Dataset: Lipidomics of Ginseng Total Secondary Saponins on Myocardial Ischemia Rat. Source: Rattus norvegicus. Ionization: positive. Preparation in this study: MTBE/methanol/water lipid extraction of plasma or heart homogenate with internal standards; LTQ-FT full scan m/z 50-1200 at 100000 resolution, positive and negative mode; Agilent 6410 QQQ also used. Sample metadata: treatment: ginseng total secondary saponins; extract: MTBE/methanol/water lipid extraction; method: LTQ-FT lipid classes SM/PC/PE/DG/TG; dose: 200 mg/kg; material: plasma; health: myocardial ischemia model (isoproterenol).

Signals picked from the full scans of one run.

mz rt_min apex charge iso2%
420.259 14.00 4.3e4 - -
992.770 14.05 4.4e5 1 28
916.739 14.05 6.6e4 1 -
758.221 14.09 5.4e5 1 39
809.233 14.09 1.9e5 1 37
934.750 14.11 7.9e4 1 32
1072.310 14.12 8.7e4 1 103
1124.321 14.12 4.5e4 - -
759.573 14.12 1.6e4 - -
942.755 14.14 7.4e5 1 24
947.710 14.14 4.9e4 - -
963.685 14.14 3.1e4 - -
664.660 14.15 2.6e5 1 12
682.613 14.15 2.8e4 - -
961.769 14.20 2.0e4 - -
968.770 14.24 1.3e6 1 24
973.725 14.24 7.6e4 1 -
910.750 14.24 6.1e4 - -
989.699 14.26 4.9e4 - -
680.597 14.26 2.7e4 - -
533.527 14.30 5.4e4 - -
918.713 14.30 1.9e4 - -
892.739 14.32 6.4e4 1 -
923.710 14.33 2.9e4 - -
918.754 14.36 3.5e5 1 27
994.786 14.36 3.5e5 1 26
964.901 14.36 1.1e5 1 -
1012.305 14.38 4.0e4 - -
678.675 14.42 2.9e4 - -
949.726 14.44 7.2e4 1 -
944.727 14.44 5.6e4 1 -
936.765 14.44 5.4e4 1 -
965.699 14.44 3.7e4 - -
923.292 14.45 5.8e4 - -
922.291 14.45 4.4e4 - -
680.478 14.45 1.9e4 - -
944.770 14.47 1.7e6 1 20
472.385 14.47 3.4e4 - -
714.617 14.53 1.9e5 1 -
996.803 14.53 7.9e4 1 -
868.739 14.54 8.3e4 1 -
420.259 14.54 7.5e4 - -
906.755 14.54 3.4e4 - -
886.749 14.56 1.0e5 1 -
970.786 14.59 7.2e5 1 23
1146.328 14.61 9.4e4 1 89
880.718 14.61 3.4e4 - -
912.765 14.62 7.9e4 1 -
894.754 14.64 4.8e5 1 18
920.700 14.65 3.0e4 - -
832.241 14.70 4.4e5 1 47
883.251 14.70 4.3e5 1 47
996.802 14.71 9.1e4 1 -
941.699 14.73 4.4e4 - -
925.726 14.74 9.4e4 1 -
920.729 14.74 8.2e4 1 -
460.385 14.76 4.9e4 2 -
946.742 14.76 2.9e4 - -
921.817 14.76 2.1e4 - -
920.770 14.77 2.5e6 1 21
973.805 14.79 7.5e4 - -
946.785 14.80 6.9e5 1 23
702.497 14.80 1.3e5 - -
403.233 14.80 9.7e4 - -
420.260 14.80 8.0e4 - -
896.770 14.82 5.2e5 1 15
870.755 14.82 4.4e5 1 18
844.739 14.82 8.9e4 - -
690.617 14.95 4.6e5 1 -
815.580 14.96 6.5e4 - -
972.802 15.01 1.1e5 1 -
896.770 15.02 2.0e6 1 18
810.624 15.04 5.1e4 - -
924.792 15.07 2.8e5 - -
403.233 15.08 1.2e5 - -
420.259 15.08 6.8e4 - -
922.786 15.13 1.3e6 1 -
925.794 15.14 7.4e4 - -
948.802 15.16 3.2e5 1 -
922.745 15.16 4.6e4 - -
872.770 15.23 3.2e6 1 19
846.754 15.23 2.9e5 1 -
666.618 15.23 2.0e5 - -
924.783 15.23 9.4e4 - -
923.778 15.32 5.9e4 - -
906.259 15.37 5.9e5 1 59
957.271 15.38 2.4e5 1 54
403.233 15.38 9.1e4 - -
420.259 15.41 8.0e4 - -
886.786 15.44 5.6e4 - -
929.756 15.47 3.9e4 - -
834.755 15.47 3.8e4 - -
898.786 15.49 1.1e6 1 19
924.801 15.49 9.9e5 1 24
903.741 15.49 8.5e4 - -
924.760 15.52 3.6e4 - -
901.796 15.53 4.6e4 - -
930.760 15.53 2.6e4 - -
945.730 15.53 2.0e4 - -
810.601 15.56 3.1e4 - -
950.817 15.62 1.4e5 1 -
976.833 15.62 7.1e4 - -
680.515 15.67 5.2e4 - -
810.626 15.67 4.2e4 - -
437.393 15.68 8.6e4 - -
874.785 15.70 4.0e6 1 20
848.770 15.70 8.8e5 1 17
814.577 15.71 1.4e5 - -
877.795 15.74 1.5e5 - -
879.741 15.74 8.0e4 1 -
874.721 15.74 3.1e4 - -
900.801 15.76 7.9e5 1 20
701.493 15.76 2.6e5 - -
926.799 15.76 1.0e5 - -
697.542 15.76 8.6e4 - -
815.581 15.76 5.6e4 - -
437.895 15.76 5.6e4 - -
680.515 15.94 4.1e4 - -
810.754 15.95 4.0e4 - -
888.801 15.97 1.0e5 1 -
836.770 15.97 5.7e4 1 -
926.817 16.00 3.7e5 1 22
862.786 16.00 9.4e4 1 -
952.833 16.00 6.6e4 1 -
703.500 16.00 1.7e4 - -
403.233 16.01 8.4e4 - -
810.535 16.01 1.9e4 - -
900.762 16.03 1.5e4 - -
905.756 16.06 1.5e4 - -
931.772 16.08 1.8e4 - -
698.544 16.08 1.7e4 - -
798.587 16.11 4.8e4 - -
811.629 16.12 1.5e4 - -
810.536 16.14 2.4e4 - -
782.569 16.14 1.9e4 - -
934.858 16.15 7.8e4 1 30
442.389 16.15 2.6e4 - -
793.599 16.20 2.8e4 - -
928.833 16.23 1.5e5 1 -
904.823 16.24 1.3e5 - -
825.774 16.24 5.5e4 - -
922.858 16.24 3.0e4 - -
872.771 16.26 3.1e4 - -
850.786 16.27 5.0e5 1 18
980.278 16.27 2.5e5 1 69
1031.290 16.27 2.2e5 1 73
438.401 16.27 4.2e4 - -
1036.286 16.27 3.0e4 - -
876.801 16.29 2.1e6 1 18
902.817 16.29 6.4e5 1 -
824.770 16.29 9.6e4 - -
984.274 16.29 6.9e4 - -
798.588 16.29 3.8e4 - -
897.731 16.29 3.5e4 - -
908.778 16.29 1.7e4 - -
881.757 16.30 9.6e4 1 -
855.741 16.30 3.2e4 - -
930.838 16.30 3.2e4 - -
927.813 16.32 5.8e4 - -
876.841 16.32 1.7e4 - -
420.259 16.35 5.5e4 - -
875.789 16.44 2.4e4 - -
860.807 16.44 2.3e4 - -
922.859 16.53 4.3e4 1 -
916.833 16.53 4.1e4 1 -
471.270 16.53 2.3e4 - -
936.874 16.54 1.5e5 1 27
890.817 16.54 9.4e4 - -
864.801 16.54 6.9e4 1 -
954.849 16.54 5.1e4 1 -
838.786 16.54 4.8e4 1 -
891.820 16.61 6.0e4 - -
980.863 16.64 1.8e4 - -
782.569 16.65 3.0e4 - -
872.770 16.76 2.3e4 - -
956.865 16.80 7.3e4 1 -
442.389 16.80 2.1e4 - -
936.874 16.83 1.2e5 1 20
588.410 16.83 2.4e4 - -
425.215 16.86 2.0e4 - -
878.817 16.88 3.5e5 1 16
904.833 16.88 3.3e5 1 19
930.848 16.88 1.6e5 1 24
852.801 16.88 1.1e5 1 -
854.808 16.94 2.1e4 - -
471.270 16.96 1.5e4 - -
875.790 17.00 1.6e4 - -
403.233 17.02 4.8e4 - -
758.569 17.02 3.9e4 - -
863.826 17.06 2.3e4 - -
888.838 17.09 2.8e4 1 -
876.804 17.09 1.6e4 - -
459.322 17.12 1.5e4 - -
862.822 17.14 3.5e4 - -
945.868 17.15 2.0e4 - -
919.852 17.17 3.5e4 - -
950.890 17.17 2.5e4 1 -
892.832 17.20 6.0e4 1 -
866.817 17.20 3.6e4 - -
944.864 17.20 2.4e4 - -
918.848 17.22 5.1e4 - -
982.879 17.22 3.9e4 1 -
803.543 17.22 1.7e4 - -
956.865 17.25 1.9e4 - -
1057.295 17.29 3.7e4 1 -
1054.298 17.32 8.8e4 1 78
1106.309 17.34 4.0e4 1 42
1105.309 17.34 3.4e4 - -
872.770 17.34 1.9e4 1 -
888.874 17.43 2.0e4 - -
958.880 17.52 1.2e5 1 21
984.895 17.52 5.6e4 - -
906.849 17.55 1.3e5 1 25
932.864 17.55 1.1e5 1 20
811.604 17.58 2.6e4 - -
880.833 17.60 8.4e4 1 23
985.899 17.60 3.3e4 - -
1081.961 17.63 1.8e4 - -
803.541 17.67 1.6e4 - -
806.569 17.77 1.5e4 - -
920.864 17.84 4.6e4 1 -
890.853 17.84 3.9e4 1 -
759.573 17.84 1.7e4 - -
864.838 17.86 2.2e4 1 -
815.491 17.90 1.7e4 - -
798.587 17.90 1.6e4 - -
946.880 17.92 4.1e4 1 -
972.896 17.92 2.9e4 1 -
425.215 17.93 3.5e4 - -
1010.912 17.93 3.3e4 1 -
471.270 17.93 2.6e4 - -
894.848 17.93 2.3e4 - -
895.852 17.93 2.2e4 - -
874.786 17.93 2.0e4 - -
442.389 17.93 1.7e4 - -
787.604 17.93 1.7e4 - -
984.896 18.04 2.1e4 - -
872.770 18.26 1.7e4 - -
986.912 18.27 7.4e4 1 -
1012.927 18.27 3.3e4 1 -
787.603 18.27 1.6e4 - -
960.896 18.29 8.9e4 1 24
934.880 18.29 7.6e4 1 20
588.409 18.29 1.6e4 - -
413.266 18.29 1.5e4 - -
908.865 18.32 4.0e4 1 -
1128.317 18.50 2.4e4 - -
1130.317 18.50 2.1e4 - -
420.259 18.53 2.7e4 - -
1129.318 18.58 2.2e4 - -
806.569 18.58 1.4e4 - -
918.885 18.64 1.6e4 - -
425.215 18.66 3.5e4 - -
948.895 18.67 3.5e4 1 -
872.770 18.67 1.5e4 - -
806.569 18.67 1.5e4 - -
974.911 18.69 2.6e4 - -
922.879 18.69 2.4e4 1 -
787.604 18.69 1.4e4 - -
975.914 18.73 1.5e4 - -
471.270 18.75 1.4e4 - -
420.259 18.84 3.0e4 - -
459.322 18.86 1.4e4 - -
783.572 18.87 1.5e4 - -
1014.943 19.01 2.8e4 1 -
962.912 19.04 6.4e4 1 -
988.927 19.04 6.0e4 1 -
804.547 19.09 1.5e4 - -
990.933 19.10 1.8e4 - -
442.389 19.10 1.7e4 - -
471.270 19.13 2.3e4 - -
413.266 19.13 1.6e4 - -
936.895 19.15 3.2e4 1 -
783.572 19.23 1.4e4 - -
834.600 19.36 1.5e4 - -
920.901 19.39 1.7e4 - -
976.927 19.41 1.9e4 - -
950.911 19.49 1.7e4 1 -
425.215 19.53 3.1e4 - -
471.270 19.55 2.2e4 - -
874.786 19.58 1.8e4 - -
806.570 19.73 1.5e4 - -
990.943 19.83 3.5e4 - -
1016.959 19.84 2.5e4 1 -
1042.974 19.86 1.4e4 - -
991.946 19.87 2.1e4 - -
425.215 19.93 3.5e4 - -
806.570 19.93 2.0e4 - -
964.927 19.95 1.8e4 - -
413.266 20.01 1.5e4 - -
759.572 20.15 1.8e4 - -
815.580 20.24 1.8e4 - -
403.233 20.30 3.6e4 - -
815.491 20.41 1.7e4 - -
442.389 20.41 1.5e4 - -
471.270 20.43 1.4e4 - -
588.410 20.44 1.5e4 - -
425.215 20.53 3.0e4 1 -
420.259 20.70 2.3e4 - -
471.270 20.95 1.4e4 - -
420.259 21.15 2.0e4 - -
783.572 21.23 1.4e4 - -
441.188 21.37 1.6e4 - -
815.491 21.37 1.6e4 - -
425.215 21.38 3.1e4 - -
588.409 21.54 1.4e4 - -
425.215 21.60 3.1e4 - -
442.389 21.83 1.6e4 - -
425.215 22.05 3.5e4 - -
413.266 22.05 2.0e4 - -
804.546 22.05 1.5e4 - -
787.604 22.23 1.4e4 - -
425.215 22.37 3.3e4 - -
420.259 22.48 2.0e4 - -
425.215 22.68 4.1e4 - -
815.490 22.68 1.7e4 1 -
425.215 22.76 3.1e4 - -
442.389 23.27 1.5e4 - -
425.215 23.47 3.6e4 - -
804.547 23.51 1.5e4 - -
425.215 23.56 3.7e4 - -
441.189 23.65 1.5e4 - -
827.440 23.68 1.5e4 - -
